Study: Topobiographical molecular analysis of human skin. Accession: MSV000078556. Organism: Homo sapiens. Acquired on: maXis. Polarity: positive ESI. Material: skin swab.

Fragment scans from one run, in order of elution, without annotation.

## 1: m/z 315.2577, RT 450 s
129.055=100
111.044=58
149.060=37
213.150=29
112.048=21
214.151=14
130.059=11
147.065=10
101.060=10
173.135=7
294.923=7
186.131=7
105.034=7
199.236=7
139.078=6
147.121=6
113.063=6
118.075=6
226.158=6
295.999=5
313.283=5
177.087=5
190.994=5
215.154=5
313.371=5
315.256=5
150.062=5
185.155=5

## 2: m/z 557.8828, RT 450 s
557.877=100
555.400=76
309.279=72
555.899=50
547.388=41
310.280=33
546.883=33
547.903=17
133.102=13
305.154=11
133.085=10
549.361=9
554.422=8
282.047=8
298.210=7
121.102=7
371.108=7
311.280=7
361.733=7
437.245=7
555.721=7
386.234=7
158.064=6
195.032=6
287.728=6
444.249=6
135.095=6
151.108=6
189.086=6
224.171=6
549.869=6
551.319=6

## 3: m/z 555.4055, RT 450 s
555.398=100
309.278=87
547.384=28
546.885=23
310.285=19
133.085=16
97.098=15
547.893=10
549.364=9
311.290=9
175.104=8
193.110=8
207.029=8
295.695=8
342.201=8
349.169=8
303.043=7
177.119=7
403.283=7
550.367=7
272.985=7
312.288=7
398.259=7
413.771=7
549.840=7
277.183=6
122.062=6
283.170=6
293.214=6
393.197=6
415.273=6
450.359=6
514.401=6
537.375=6
102.072=6
375.193=6

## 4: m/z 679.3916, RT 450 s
365.138=100
366.138=25
337.105=17
367.155=7
338.108=6
265.152=4
102.068=3
135.081=3
155.098=3
142.010=3
351.696=3
365.091=3
438.251=3
677.430=3
236.949=3
275.210=3
276.194=3
346.784=3
455.232=3
539.137=3
254.160=2
334.313=2
248.721=2
301.290=2
367.130=2
122.103=2
244.130=2
246.138=2
265.187=2
358.895=2
366.984=2
410.268=2
337.233=2

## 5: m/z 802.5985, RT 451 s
283.263=100
802.588=69
284.266=25
785.565=13
786.555=9
365.141=7
175.152=7
799.533=7
411.090=6
485.292=6
185.016=6
211.993=6
273.189=6
448.327=6
125.096=5
285.269=5
423.301=5
423.367=5
455.288=5
467.312=5
531.359=5
675.513=5
739.709=5
117.092=5
175.087=5
407.351=5
800.067=5
287.051=5
327.283=5
355.277=5
372.199=5
387.298=5
488.338=5
607.062=5
304.137=5
353.208=5

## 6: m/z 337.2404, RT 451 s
335.259=100
149.027=54
293.964=54
321.279=54
150.064=51
303.273=51
323.260=51
335.175=51
335.314=51
122.973=49
151.093=46
185.135=46
335.218=37

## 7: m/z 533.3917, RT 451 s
309.280=100
533.385=73
524.869=48
457.352=36
452.392=21
527.347=15
525.375=14
310.282=13
453.403=12
531.369=11
527.839=10
525.874=9
111.118=9
335.288=8
531.335=7
101.062=7
215.084=6
436.366=6
307.189=6
361.726=6
518.355=6
133.086=6
107.087=5
337.237=5
437.236=5
102.062=5
246.912=5
362.274=5
518.396=5
527.461=5
137.099=5
178.062=5
264.078=5
266.257=5
276.150=5
401.109=5

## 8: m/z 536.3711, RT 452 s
457.350=100
309.277=59
533.888=31
533.387=31
310.282=24
527.354=24
459.358=21
527.842=21
524.874=17
534.384=16
458.352=15
265.252=14
525.872=13
453.401=12
525.375=12
133.091=12
219.121=10
311.286=10
313.269=9
304.692=8
233.117=8
232.126=7
309.326=7
240.115=7
362.229=7
177.112=7
210.118=7
526.383=7
251.232=6
308.250=6
439.355=6
235.130=6
528.365=6

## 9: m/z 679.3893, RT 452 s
365.136=100
337.103=72
366.138=30
637.304=28
337.025=15
338.109=14
457.359=12
639.319=9
124.122=6
367.092=6
499.384=6
225.142=6
389.264=6
638.312=6
364.059=6
393.090=6
619.406=6
145.100=6
337.237=6
309.189=5
367.143=5
477.272=5
100.964=5
132.099=5
143.105=5
234.138=5
263.235=5
271.152=5
319.102=5
321.176=5
343.183=5
407.165=5
523.373=5
535.851=5
325.203=5
336.775=5

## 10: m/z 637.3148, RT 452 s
581.242=100
337.023=61
325.205=47
393.092=33
141.071=32
163.022=27
186.150=23
582.245=22
146.091=21
320.179=21
475.805=21
174.138=20
634.470=20
185.113=19
261.152=19
375.236=19
103.040=18
119.084=18
187.017=18
241.139=18
260.992=18
279.817=18
305.154=18
326.195=18
415.248=18
459.352=18
489.340=18
175.027=17
265.087=17
285.184=17
412.365=17
148.124=17
169.072=17
178.128=17
279.236=17
295.224=17

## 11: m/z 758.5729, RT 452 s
283.260=100
741.525=29
284.266=24
365.137=19
337.105=12
105.070=11
339.118=11
756.600=11
732.809=11
756.040=10
379.008=10
756.524=10
109.103=9
283.063=9
755.436=8
441.262=8
722.570=8
439.351=8
511.250=8
549.132=8
169.101=7
265.161=7
353.219=7
122.101=7
211.065=7
310.193=7
346.936=7
445.276=7
481.390=7
516.311=7
553.269=7
755.533=7
366.137=5
743.530=5
723.517=5

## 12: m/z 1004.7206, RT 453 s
1004.706=100
309.279=80
310.281=14
365.135=13
133.088=10
559.288=9
560.298=6
727.421=6
117.092=6
351.215=5
987.677=5
366.136=5
327.197=4
336.301=4
97.063=4
367.147=4
465.239=4
311.271=4
698.226=4
724.506=4
95.086=4
121.101=4
189.105=4
233.069=4
322.914=4
353.309=4
429.286=4
532.349=4
747.892=4
132.985=3
149.062=3
230.946=3
291.277=3
309.228=3
309.329=3
316.147=3
